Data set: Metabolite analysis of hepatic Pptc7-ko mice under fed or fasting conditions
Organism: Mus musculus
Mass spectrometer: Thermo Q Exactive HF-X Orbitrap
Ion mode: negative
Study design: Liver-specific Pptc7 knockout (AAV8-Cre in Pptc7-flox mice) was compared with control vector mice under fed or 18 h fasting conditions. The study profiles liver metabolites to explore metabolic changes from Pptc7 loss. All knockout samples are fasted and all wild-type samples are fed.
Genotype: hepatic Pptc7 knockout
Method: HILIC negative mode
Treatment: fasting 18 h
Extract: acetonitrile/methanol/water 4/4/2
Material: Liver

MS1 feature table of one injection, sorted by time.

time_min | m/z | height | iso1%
2.21 | 712.492 | 7.7e5 | -
2.21 | 524.279 | 7.7e5 | -
2.21 | 104.017 | 6.9e5 | -
2.22 | 482.011 | 4.0e6 | 28
2.22 | 142.998 | 3.8e6 | -
2.22 | 199.170 | 3.4e6 | 18
2.22 | 206.082 | 3.3e6 | 12
2.22 | 158.082 | 3.1e6 | -
2.22 | 294.942 | 2.9e6 | -
2.22 | 326.056 | 2.5e6 | 15
2.22 | 379.252 | 1.8e6 | 21
2.22 | 235.921 | 1.8e6 | 19
2.22 | 370.923 | 1.6e6 | -
2.22 | 157.123 | 1.1e6 | -
2.22 | 201.113 | 1.1e6 | -
2.22 | 196.902 | 1.1e6 | -
2.22 | 251.079 | 1.0e6 | -
2.22 | 573.806 | 1.0e6 | -
2.22 | 281.089 | 9.9e5 | -
2.22 | 227.023 | 9.4e5 | -
2.22 | 723.480 | 9.4e5 | 95
2.22 | 222.026 | 8.5e5 | -
2.22 | 253.217 | 8.4e5 | -
2.22 | 253.144 | 8.4e5 | -
2.22 | 118.926 | 8.3e5 | -
2.22 | 143.107 | 7.8e5 | -
2.22 | 171.138 | 7.6e5 | -
2.22 | 736.492 | 7.3e5 | -
2.22 | 490.802 | 7.2e5 | -
2.22 | 275.880 | 7.1e5 | -
2.22 | 232.992 | 6.5e5 | -
2.23 | 275.930 | 2.5e6 | -
2.23 | 111.008 | 2.0e6 | -
2.23 | 130.087 | 1.9e6 | -
2.23 | 315.175 | 1.9e6 | 20
2.23 | 464.000 | 1.3e6 | 22
2.23 | 157.086 | 1.1e6 | -
2.23 | 170.082 | 9.2e5 | -
2.23 | 76.969 | 7.2e5 | -
2.23 | 439.195 | 7.1e5 | -
